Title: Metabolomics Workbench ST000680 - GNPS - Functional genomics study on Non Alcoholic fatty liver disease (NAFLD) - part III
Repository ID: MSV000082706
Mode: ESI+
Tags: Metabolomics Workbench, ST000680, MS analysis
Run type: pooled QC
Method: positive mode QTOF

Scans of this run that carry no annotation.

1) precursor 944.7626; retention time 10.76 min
**top** 577.5118 / 927.8070
**high** 279.1565 / 333.2781 / 645.5698 / 647.5929 / 671.5617 / 884.7762
**mid** 149.0204 / 205.0856 / 369.3567 / 551.5013 / 601.5068 / 602.5339 / 603.5317 / 644.5638 / 646.5741 / 646.6038 / 859.7456 / 886.7794 / 909.7724 / 926.9271

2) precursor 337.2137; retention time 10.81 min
**top** 59.0626 / 337.2152
**mid** 254.1449

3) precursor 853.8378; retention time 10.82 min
**top** 580.5357
**high** 551.5018 / 552.5036 / 579.5311
**low** 608.5636

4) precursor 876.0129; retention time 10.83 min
**top** 576.5018 / 578.5206 / 602.5218
**high** 575.5022 / 577.5142 / 601.5173
**mid** 603.5374 / 604.5311 / 858.7628
**low** 263.2385

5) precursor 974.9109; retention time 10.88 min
**top** 974.9065
**mid** 88.1121 / 873.7814
**low** 872.7643 / 957.8207

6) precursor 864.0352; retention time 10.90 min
**top** 564.5427 / 590.5577
**high** 563.5398 / 589.5569
**mid** 577.5209 / 578.5270 / 846.7851 / 846.8154
**low** 603.5510

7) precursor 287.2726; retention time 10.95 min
**top** 287.2720
**mid** 88.1130 / 119.0817 / 133.1002 / 161.1360 / 175.1441 / 203.1405 / 226.9959 / 270.2101
**low** 79.0586 / 91.0625 / 93.0731 / 107.0841 / 121.0999 / 131.0819 / 135.1188 / 142.0801 / 149.1288 / 189.1646 / 215.0792 / 226.9587 / 231.2216

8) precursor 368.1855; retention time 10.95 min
**top** 88.1130
**high** 89.1165
**mid** 90.1184 / 135.1162 / 147.1182 / 161.1255 / 215.1775 / 231.2152 / 233.2250 / 257.2266 / 273.2542 / 351.2174
**low** 161.1398 / 175.1494 / 243.2076 / 259.2407 / 287.2669

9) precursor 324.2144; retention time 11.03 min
**top** 149.0227 / 279.1596 / 324.2113
**high** 205.0861
**mid** 86.0960 / 205.1029 / 307.2657
**low** 102.1300

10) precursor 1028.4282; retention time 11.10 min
**top** 635.9360 / 1028.4264
**high** 634.9235 / 634.9524
**mid** 761.0216 / 903.3329

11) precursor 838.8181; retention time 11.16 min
**top** 565.5515
**high** 838.8171
**mid** 537.5261 / 551.5038 / 579.5367 / 761.5152 / 821.8112
**low** 791.5497

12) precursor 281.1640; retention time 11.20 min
**top** 150.0256 / 151.0278
**high** 149.0228
**mid** 206.0881 / 207.0915 / 281.1634
**low** 121.0264

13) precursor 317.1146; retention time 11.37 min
**top** 317.1127
**mid** 88.1160 / 256.9601 / 264.2435
**low** 102.1313 / 170.0832 / 196.9561 / 213.0213 / 230.1528 / 248.9603 / 256.9698

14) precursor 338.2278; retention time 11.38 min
**top** 59.0622
**mid** 60.0666 / 60.0810 / 88.1147 / 149.0197 / 275.1978 / 321.1890
**low** 102.1239

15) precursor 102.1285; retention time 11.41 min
**top** 60.0469 / 102.1278
**high** 60.0833
**mid** 58.0669 / 74.0975

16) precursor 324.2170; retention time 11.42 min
**top** 324.2199
**high** 149.0228 / 205.0876 / 279.1576
**low** 307.1919

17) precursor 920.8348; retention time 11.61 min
**top** 623.5735 / 920.8467
**high** 647.5757
**mid** 369.3526 / 647.6340
**low** 367.3396 / 599.5141 / 860.6186 / 903.7694

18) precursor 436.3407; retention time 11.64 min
**top** 436.3398
**high** 149.0205 / 377.1198 / 391.2841
**mid** 217.0537 / 261.0474 / 279.1549 / 419.3170
**low** 102.1260 / 167.0294 / 167.0349 / 246.9787 / 261.1436 / 279.0499 / 383.3273

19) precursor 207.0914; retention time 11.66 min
**top** 124.9368 / 151.0275 / 165.9673
**high** 80.9545 / 121.9716
**mid** 65.9326 / 105.0293 / 122.0696 / 189.0402 / 190.1217

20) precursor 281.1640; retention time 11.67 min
**top** 150.0266 / 151.0286
**high** 149.0234
**mid** 206.0879 / 207.0912 / 281.1651

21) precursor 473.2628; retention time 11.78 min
**top** 473.2645
**mid** 59.0628 / 413.2656
**low** 88.1123 / 102.1269 / 226.9930 / 301.1415 / 357.1508 / 378.9192 / 412.8908 / 414.2561 / 414.2867 / 415.2656

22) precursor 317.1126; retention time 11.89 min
**top** 317.1146
**mid** 256.9651
**low** 88.1106 / 128.9538 / 210.9878 / 233.1465 / 234.0806 / 240.1289 / 246.2296 / 248.9655 / 256.9087 / 257.1135 / 257.1407 / 264.1313 / 264.1595 / 281.2511 / 282.2101 / 282.2464 / 299.1609 / 300.1497 / 300.2218 / 300.2654

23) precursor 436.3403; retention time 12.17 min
**top** 436.3410
**high** 149.0222 / 377.1277 / 391.2861
**mid** 167.0345 / 217.0553 / 261.0415 / 279.1634 / 378.2033
**low** 71.0868 / 88.1130 / 113.1348 / 238.9784 / 249.9801 / 261.1540 / 263.0495 / 331.9753 / 375.8665 / 395.1049 / 401.2094 / 401.2876 / 419.2794

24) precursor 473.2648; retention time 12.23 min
**top** 473.2641
**mid** 59.0630 / 413.2657
**low** 88.1131 / 226.9962 / 301.1377 / 357.1473 / 378.9185 / 414.2607 / 414.2805
